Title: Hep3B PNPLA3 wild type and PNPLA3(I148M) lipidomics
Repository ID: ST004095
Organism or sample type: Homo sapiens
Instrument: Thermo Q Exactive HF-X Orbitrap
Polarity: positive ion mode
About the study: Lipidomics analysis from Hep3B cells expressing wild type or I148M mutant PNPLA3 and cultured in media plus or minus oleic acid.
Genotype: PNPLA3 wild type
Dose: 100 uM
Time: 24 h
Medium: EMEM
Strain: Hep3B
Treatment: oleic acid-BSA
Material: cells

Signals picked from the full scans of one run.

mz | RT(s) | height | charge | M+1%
305.157 | 52 | 4.6e6 | 1 | 15
226.951 | 52 | 3.3e6 | - | -
300.201 | 52 | 2.1e6 | - | -
344.228 | 52 | 2.1e6 | 1 | 18
349.183 | 52 | 1.8e6 | 1 | 13
277.105 | 52 | 1.5e6 | 1 | 11
256.175 | 52 | 1.4e6 | 1 | 11
283.175 | 52 | 1.3e6 | 1 | 13
388.254 | 52 | 1.2e6 | - | -
258.110 | 52 | 9.9e5 | 1 | 27
321.131 | 52 | 8.8e5 | 1 | 16
365.157 | 52 | 8.2e5 | - | -
327.201 | 52 | 6.8e5 | 1 | 12
432.280 | 52 | 6.8e5 | 1 | 20
202.180 | 52 | 6.6e5 | - | -
393.209 | 52 | 6.2e5 | 1 | 20
294.939 | 52 | 6.0e5 | - | -
430.913 | 52 | 5.8e5 | - | -
239.149 | 53 | 2.2e6 | - | -
414.336 | 53 | 1.5e6 | 1 | 29
213.110 | 54 | 9.2e5 | - | -
215.125 | 55 | 6.8e6 | 1 | 10
241.105 | 55 | 8.2e5 | - | -
201.110 | 55 | 7.0e5 | - | -
285.131 | 55 | 6.7e5 | 1 | 18
209.201 | 56 | 3.1e6 | 1 | 14
243.120 | 56 | 8.5e5 | - | -
271.151 | 56 | 7.4e5 | - | -
212.149 | 56 | 6.6e5 | - | -
257.136 | 57 | 5.2e6 | 1 | 11
229.141 | 57 | 5.1e6 | 1 | 12
273.167 | 57 | 3.9e6 | 1 | 13
233.078 | 57 | 1.9e6 | 1 | 12
331.209 | 57 | 1.2e6 | 1 | 14
284.118 | 57 | 1.0e6 | 1 | 20
431.095 | 57 | 5.9e5 | 1 | 31
398.342 | 58 | 6.7e6 | 1 | 28
299.110 | 58 | 4.3e6 | 1 | 13
225.139 | 58 | 4.3e6 | 1 | 16
267.157 | 58 | 1.6e6 | 1 | 15
